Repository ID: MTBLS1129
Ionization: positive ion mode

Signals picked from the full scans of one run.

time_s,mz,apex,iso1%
190,559.344,6.1e3,25
190,357.214,5.2e3,46
190,173.080,3.8e3,-
190,840.445,5.7e3,41
190,439.699,5.2e3,46
190,622.326,3.8e3,-
190,622.124,3.7e3,-
190,245.914,2.6e3,-
190,293.469,2.5e3,46
190,358.714,5.2e3,-
190,145.002,2.7e3,-
191,241.105,2.6e3,-
192,729.046,2.7e3,141
192,282.907,3.9e3,-
192,729.216,3.4e3,-
192,218.974,2.4e3,-
193,188.068,3.2e3,-
193,271.114,8.2e3,-
194,271.117,8.8e3,-
194,452.226,2.5e3,-
195,282.903,4.2e3,-
195,645.595,4.7e3,-
196,645.344,3.6e3,109
196,232.169,2.7e3,-
196,240.972,2.4e3,-
196,339.047,6.7e3,18
196,622.346,4.8e3,59
196,450.040,3.4e3,22
196,145.001,2.5e3,-
196,272.936,9.4e3,-
196,259.203,1.4e4,15
197,553.527,5.9e3,78
198,553.781,6.6e3,35
198,279.219,3.8e3,-
198,256.168,2.9e3,-
198,631.338,2.8e3,42
198,299.110,1.5e4,12
198,203.063,9.7e3,-
198,737.703,3.1e3,141
198,219.896,2.7e3,-
198,315.077,4.0e3,-
199,584.817,3.7e3,44
199,584.566,2.6e3,93
199,218.977,2.4e3,-
199,732.587,8.2e3,74
199,732.837,8.1e3,-
199,976.109,7.4e3,150
199,732.337,5.5e3,61
199,742.075,3.9e3,76
199,594.060,2.8e3,-
199,741.822,2.6e3,140
199,593.862,2.5e3,-
199,285.131,2.5e3,-
200,247.086,4.4e3,-
200,369.146,3.9e3,-
200,651.540,3.5e3,-
200,651.738,3.4e3,-
200,869.611,2.7e3,-
200,724.846,2.4e3,130
200,870.216,2.4e3,-
200,651.941,2.4e3,-
200,341.134,2.4e3,-
200,185.114,2.1e4,-
200,705.392,1.7e4,-
200,651.132,1.4e4,8
200,939.737,9.3e3,117
200,574.306,6.2e3,-
200,574.056,5.1e3,88
200,849.861,4.0e3,-
200,765.407,3.4e3,-
200,870.014,3.4e3,-
200,869.812,3.4e3,-
200,725.012,3.0e3,-
200,765.735,2.3e3,-
200,846.166,1.9e4,-
200,650.976,1.5e4,-
200,939.849,1.2e4,-
200,939.959,1.2e4,-
200,651.289,6.1e3,-
200,203.034,2.8e3,-
200,604.547,2.8e3,-
200,712.225,2.8e3,-
200,944.178,2.5e3,-
200,245.917,2.5e3,-
201,705.560,8.0e3,-
201,940.185,7.8e3,-
201,766.704,5.1e3,-
201,766.855,3.9e3,-
201,611.974,3.4e3,138
201,705.473,1.3e4,-
201,940.296,5.1e3,-
201,858.408,4.2e3,-
201,715.511,4.0e3,-
201,858.602,3.8e3,-
201,846.569,3.6e3,-
201,762.376,3.4e3,75
201,274.968,3.2e3,-
201,905.916,2.9e3,-
201,218.974,2.4e3,-
201,858.210,4.2e3,-
201,715.344,3.4e3,105
201,236.995,2.9e3,-
201,769.787,2.8e3,-
201,858.808,2.8e3,-
201,715.844,2.3e3,-
201,830.512,4.6e3,-
201,282.903,3.6e3,-
201,712.376,2.7e3,102
201,840.181,2.4e3,-
201,779.517,2.3e3,-
202,240.150,1.8e4,16
202,832.799,1.3e4,-
202,833.000,1.0e4,-
202,832.598,1.0e4,23
202,694.171,8.4e3,-
202,833.198,8.0e3,-
202,693.998,7.8e3,92
202,832.396,4.8e3,-
202,833.399,4.5e3,-
202,534.790,4.2e3,38
202,534.536,3.7e3,74
202,693.834,2.9e3,49
202,840.585,2.8e3,-
202,849.962,2.7e3,-
202,694.165,7.8e3,65
202,840.387,2.6e3,-
202,848.265,2.4e3,-
202,942.397,4.8e3,79
202,594.297,4.6e3,95
203,594.545,5.9e3,40
203,257.135,4.6e3,-
203,641.246,2.8e3,85
203,489.312,2.8e3,43
203,587.997,3.8e3,94
203,998.687,3.6e3,-
203,341.131,3.5e3,-
204,726.912,1.0e4,13
204,726.662,6.6e3,136
204,736.406,3.6e3,-
204,587.830,2.5e3,168
204,881.495,2.4e3,-
204,968.546,2.3e3,150
204,655.955,1.6e4,-
204,819.691,1.5e4,59
204,819.944,1.5e4,-
204,656.156,1.4e4,-
204,656.358,9.2e3,-
204,655.756,8.6e3,23
204,656.556,5.0e3,-
204,727.415,4.3e3,-
204,755.057,3.0e3,-
204,830.758,3.0e3,-
204,589.324,2.5e3,-
204,663.344,2.4e3,-
204,663.946,2.4e3,-
204,819.440,8.5e3,56
204,991.441,4.0e3,-
204,663.544,3.9e3,-
204,663.745,3.8e3,-
204,830.356,3.6e3,50
204,787.170,3.5e3,-
204,829.177,3.2e3,69
204,830.670,2.9e3,-
204,786.916,2.8e3,73
204,754.960,2.7e3,-
204,733.912,2.3e3,-
205,933.119,3.2e3,-
205,268.087,2.6e3,-
205,511.327,3.6e3,-
205,744.671,3.4e3,-
205,881.108,2.8e3,-
205,220.023,2.6e3,-
206,991.313,4.8e3,-
206,614.576,3.4e3,44
206,614.332,2.7e3,99
206,144.982,2.4e3,-
206,203.063,1.3e4,-
206,991.376,4.0e3,-
206,805.182,4.3e3,24
206,805.785,3.3e3,-
206,147.035,2.7e3,-
207,257.975,7.4e3,-
207,805.586,5.1e3,-
207,805.387,5.0e3,-
207,533.341,4.3e3,55
207,236.999,3.0e3,-
207,219.896,2.8e3,-
208,239.966,1.2e4,18
208,199.188,3.8e3,-
208,638.014,3.3e3,92
208,185.022,8.8e3,-
208,555.353,6.9e3,49
209,118.122,7.5e3,-
209,769.432,2.4e3,-
209,304.247,1.3e4,19
209,229.139,4.4e3,19
209,844.008,3.3e3,-
209,218.974,2.7e3,-
210,359.104,3.1e3,-
210,844.209,2.3e3,-
